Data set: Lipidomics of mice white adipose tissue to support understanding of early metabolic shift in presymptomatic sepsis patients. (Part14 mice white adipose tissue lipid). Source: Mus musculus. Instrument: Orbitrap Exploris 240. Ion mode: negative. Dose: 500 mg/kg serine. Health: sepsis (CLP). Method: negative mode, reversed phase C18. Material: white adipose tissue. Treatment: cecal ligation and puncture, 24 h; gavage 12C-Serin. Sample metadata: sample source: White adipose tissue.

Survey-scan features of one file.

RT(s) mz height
447 504.135 1.5e5
448 205.840 5.6e5
450 746.513 2.4e5
450 720.497 1.4e5
450 696.278 1.2e5
452 904.000 3.2e5
453 914.027 8.4e5
453 912.030 6.6e5
453 902.001 2.3e5
453 967.099 2.2e5
453 321.904 1.3e5
454 943.022 3.9e5
454 920.563 1.3e5
454 853.579 7.3e5
454 920.081 6.0e5
454 1001.095 2.3e5
454 1003.092 1.4e5
455 944.019 7.0e5
455 789.526 6.0e5
455 893.165 3.3e5
455 945.083 3.2e5
455 894.163 3.2e5
455 966.097 2.6e5
455 1000.092 1.9e5
455 981.062 1.8e5
456 789.144 1.0e6
456 942.022 5.9e5
456 930.114 4.8e5
456 749.581 4.3e5
456 820.153 3.0e5
456 203.082 2.5e5
456 203.074 2.3e5
456 489.829 1.4e5
456 880.153 1.3e5
456 982.534 1.2e5
456 918.025 1.1e5
456 815.178 4.5e5
456 859.185 3.4e5
456 946.155 2.5e5
456 853.135 1.8e5
456 1002.092 1.7e5
456 856.134 1.4e5
457 952.050 1.1e6
457 817.155 1.1e6
457 788.523 9.8e5
457 816.179 3.8e5
457 892.170 3.3e5
457 952.179 3.1e5
457 861.184 2.7e5
457 982.086 1.9e5
457 954.115 1.9e5
458 580.494 6.6e5
458 203.087 6.4e5
458 727.107 6.1e5
458 860.186 3.0e5
458 653.088 1.5e5
458 597.484 1.4e5
458 855.133 2.0e5
458 931.153 1.8e5
458 201.071 1.8e5
458 790.530 1.7e5
459 963.079 3.3e5
459 570.466 1.9e5
459 976.129 1.4e5
459 983.086 1.4e5
460 810.528 1.4e5
460 955.115 1.4e5
460 686.152 1.2e5
460 744.564 1.2e5
461 883.056 9.6e5
461 352.854 1.6e5
461 205.988 1.2e5
462 953.094 4.1e5
462 847.086 2.7e5
462 1062.477 2.5e5
462 207.976 1.9e5
462 994.142 1.7e5
462 928.506 1.4e5
462 1006.522 1.4e5
462 862.518 1.3e5
462 1000.505 5.6e5
462 757.191 3.8e5
462 890.090 3.4e5
462 505.051 2.9e5
462 445.084 2.7e5
462 1007.536 2.1e5
462 685.151 2.1e5
462 943.068 1.9e5
462 922.495 1.7e5
462 948.490 1.7e5
462 1016.478 1.6e5
462 916.540 1.5e5
462 231.871 1.2e5
463 932.517 9.6e5
463 821.188 7.2e5
463 593.122 5.7e5
463 792.531 5.7e5
463 829.193 5.4e5
463 952.097 4.3e5
463 916.166 3.1e5
463 758.191 3.0e5
463 346.018 1.9e5
463 1061.475 1.7e5
463 641.106 1.6e5
463 971.101 1.3e5
463 954.508 1.2e5
463 820.188 8.5e5
463 897.081 8.3e5
463 822.186 6.1e5
463 900.120 5.1e5
463 938.534 3.9e5
463 860.518 3.0e5
463 854.522 3.0e5
463 954.093 2.9e5
463 993.486 2.3e5
463 1130.463 2.0e5
463 1068.493 2.0e5
463 828.196 1.4e5
463 984.527 1.4e5
463 1063.480 1.3e5
463 231.932 1.2e5
463 252.997 1.2e5
463 964.534 1.2e5
464 944.067 1.9e5
464 227.894 1.3e5
465 1001.508 2.7e5
465 819.550 2.5e5
465 942.068 2.4e5
465 886.522 2.3e5
465 990.479 1.5e5
465 915.090 1.3e5
465 221.025 5.0e5
465 271.921 1.7e5
465 308.908 1.2e5
466 256.955 5.1e5
466 299.002 3.3e5
466 341.049 2.9e5
466 204.974 1.8e5
466 512.166 1.7e5
466 239.903 1.6e5
466 1069.497 1.2e5
467 210.950 6.3e5
467 493.242 3.4e5
467 688.492 1.6e5
468 231.918 2.1e5
472 872.119 3.5e5
473 844.032 3.0e5
473 842.034 2.6e5
473 815.174 1.5e5
473 964.549 1.4e5
475 1026.520 1.8e5
475 818.547 1.7e5
475 903.156 1.6e5
475 929.131 1.1e5
475 947.181 1.0e6
475 870.166 7.1e5
475 893.155 5.8e5
475 1007.148 4.2e5
475 567.088 3.7e5
475 803.105 3.4e5
475 521.082 3.1e5
475 958.533 2.6e5
475 1028.048 2.3e5
475 1038.078 2.1e5
475 313.968 1.7e5
475 959.063 1.3e5
475 931.136 1.3e5
476 871.163 8.2e5
476 869.165 7.8e5
476 833.189 6.3e5
476 600.244 4.6e5
476 932.103 4.6e5
476 922.076 4.2e5
476 879.193 4.1e5
476 592.212 3.3e5
476 590.215 2.8e5
476 1030.046 2.7e5
476 896.185 2.4e5
476 1011.130 1.3e5
476 492.109 1.2e5
477 896.563 5.0e5
477 610.273 2.0e5
477 494.106 1.1e5
478 806.495 2.3e5
478 868.465 1.4e5
478 863.162 1.2e5
479 257.819 1.7e5
481 966.103 3.2e5
481 976.131 1.6e5
481 1108.109 1.6e5
481 958.065 1.4e5
481 956.070 1.2e5
482 1070.064 4.7e5
482 1077.106 1.4e5
482 1112.106 1.3e5
483 1066.068 4.1e5
483 1092.104 6.3e5
483 1090.105 6.1e5
483 1055.155 3.0e5
483 1039.129 2.8e5
